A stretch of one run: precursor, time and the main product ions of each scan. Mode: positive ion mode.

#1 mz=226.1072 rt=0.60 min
-----
55.055 | 5%
62.044 | 3%
70.066 | 23%
82.066 | 4%
84.081 | 44%
87.044 | 5%
95.025 | 5%
101.060 | 7%
116.070 | 4%
126.055 | 34%
126.064 | 6%
126.089 | 20%
126.984 | 5%
136.076 | 18%
140.071 | 7%
152.071 | 10%
167.070 | 19%
167.082 | 6%
180.066 | 52%
180.100 | 8%
180.115 | 9%
181.069 | 8%
182.081 | 37%
207.113 | 6%
208.061 | 7%
208.097 | 21%
226.105 | 100%
-----

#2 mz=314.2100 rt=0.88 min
-----
60.068 | 6%
84.081 | 15%
269.186 | 37%
314.207 | 100%
-----

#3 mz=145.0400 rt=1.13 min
-----
62.930 | 4%
84.960 | 11%
97.007 | 9%
100.104 | 1%
103.955 | 3%
104.009 | 2%
117.070 | 2%
118.065 | 14%
121.966 | 33%
122.019 | 100%
140.030 | 3%
-----

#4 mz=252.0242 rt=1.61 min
-----
71.988 | 5%
91.934 | 6%
226.047 | 9%
233.092 | 24%
252.024 | 100%
-----

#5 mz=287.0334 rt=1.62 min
-----
82.066 | 5%
102.874 | 6%
194.028 | 8%
220.028 | 8%
238.038 | 11%
264.018 | 100%
282.029 | 88%
-----

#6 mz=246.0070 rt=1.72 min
-----
55.018 | 3%
56.965 | 6%
61.024 | 3%
86.097 | 52%
91.914 | 3%
95.061 | 4%
108.081 | 4%
121.968 | 3%
152.942 | 4%
174.939 | 4%
192.033 | 6%
202.017 | 6%
206.013 | 22%
210.044 | 33%
218.013 | 6%
220.028 | 55%
224.024 | 6%
236.022 | 37%
238.039 | 100%
246.008 | 8%
-----

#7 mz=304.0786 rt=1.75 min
-----
51.911 | 6%
118.132 | 8%
120.081 | 9%
185.093 | 13%
264.017 | 9%
273.966 | 8%
282.029 | 15%
304.080 | 100%
-----

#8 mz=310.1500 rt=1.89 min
-----
100.022 | 8%
146.027 | 64%
310.146 | 100%
-----

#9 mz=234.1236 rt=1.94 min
-----
84.960 | 6%
156.139 | 38%
174.149 | 33%
216.161 | 13%
234.125 | 100%
-----

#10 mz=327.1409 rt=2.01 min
-----
56.021 | 5%
60.073 | 5%
66.059 | 5%
84.081 | 11%
94.885 | 6%
112.946 | 6%
116.057 | 6%
327.141 | 100%
-----

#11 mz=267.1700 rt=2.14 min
-----
91.912 | 11%
120.080 | 10%
132.077 | 12%
154.084 | 36%
267.167 | 100%
-----

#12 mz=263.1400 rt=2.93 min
-----
70.065 | 100%
72.081 | 8%
98.104 | 6%
136.076 | 26%
263.141 | 57%
-----

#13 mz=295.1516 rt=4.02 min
-----
55.055 | 9%
66.980 | 6%
71.086 | 11%
81.070 | 14%
93.070 | 15%
95.086 | 13%
109.101 | 12%
148.844 | 7%
151.111 | 12%
211.271 | 6%
277.217 | 10%
295.150 | 100%
-----

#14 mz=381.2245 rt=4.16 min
-----
72.081 | 2%
95.085 | 2%
111.864 | 2%
117.888 | 2%
120.081 | 2%
329.338 | 2%
381.224 | 100%
-----

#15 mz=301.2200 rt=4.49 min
-----
70.909 | 27%
81.070 | 27%
93.070 | 36%
95.085 | 49%
105.070 | 66%
109.101 | 59%
119.086 | 61%
131.085 | 47%
132.065 | 37%
133.101 | 50%
145.101 | 51%
147.117 | 38%
157.101 | 38%
159.117 | 100%
171.116 | 39%
173.132 | 37%
174.805 | 32%
180.923 | 28%
185.133 | 37%
255.210 | 35%
-----

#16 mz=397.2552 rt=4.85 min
-----
55.018 | 5%
91.911 | 8%
93.070 | 8%
107.086 | 8%
109.101 | 11%
140.882 | 7%
159.117 | 9%
161.133 | 8%
173.132 | 9%
247.991 | 6%
253.194 | 9%
271.205 | 12%
379.299 | 9%
397.256 | 100%
-----

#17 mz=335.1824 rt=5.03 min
-----
59.035 | 2%
59.043 | 2%
74.106 | 2%
116.862 | 2%
335.183 | 100%
-----

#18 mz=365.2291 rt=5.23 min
-----
84.115 | 7%
91.912 | 9%
155.033 | 7%
173.816 | 6%
338.914 | 7%
365.227 | 100%
-----

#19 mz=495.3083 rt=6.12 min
-----
86.097 | 1%
184.073 | 11%
352.318 | 1%
495.307 | 100%
-----

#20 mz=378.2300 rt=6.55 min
-----
159.010 | 3%
163.076 | 3%
243.091 | 26%
261.100 | 10%
319.193 | 34%
320.199 | 4%
337.204 | 100%
338.208 | 6%
355.216 | 44%
-----

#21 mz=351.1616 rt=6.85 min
-----
123.044 | 100%
237.147 | 7%
298.939 | 6%
333.279 | 8%
351.163 | 33%
-----

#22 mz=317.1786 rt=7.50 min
-----
119.937 | 5%
245.856 | 7%
317.179 | 100%
-----

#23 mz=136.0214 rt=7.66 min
-----
63.912 | 2%
77.080 | 2%
79.054 | 3%
93.070 | 4%
94.899 | 4%
100.085 | 3%
107.086 | 5%
109.076 | 5%
136.022 | 100%
-----

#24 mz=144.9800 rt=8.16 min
-----
62.929 | 18%
103.956 | 12%
121.966 | 100%
144.982 | 3%
-----

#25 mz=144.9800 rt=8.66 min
-----
62.929 | 17%
103.956 | 13%
120.965 | 2%
121.966 | 100%
144.982 | 3%
-----

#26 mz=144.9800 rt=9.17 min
-----
62.929 | 19%
103.956 | 13%
121.966 | 100%
144.982 | 4%
-----

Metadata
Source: Mus musculus
MS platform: Q Exactive
Study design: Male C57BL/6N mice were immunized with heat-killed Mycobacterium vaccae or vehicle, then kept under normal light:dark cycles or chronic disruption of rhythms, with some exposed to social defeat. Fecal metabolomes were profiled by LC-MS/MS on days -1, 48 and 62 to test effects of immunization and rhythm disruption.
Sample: strain: C57BL/6N; setting: chronic disruption of rhythms; method: C18 reverse phase, positive mode, Q Exactive; treatment: heat-killed Mycobacterium vaccae immunization (vs vehicle); material: feces; latitude and longitude as deposited: 40.10 N, 107.25 W; social defeat: SHC; time: day -1
Data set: ONR Primary - Stool
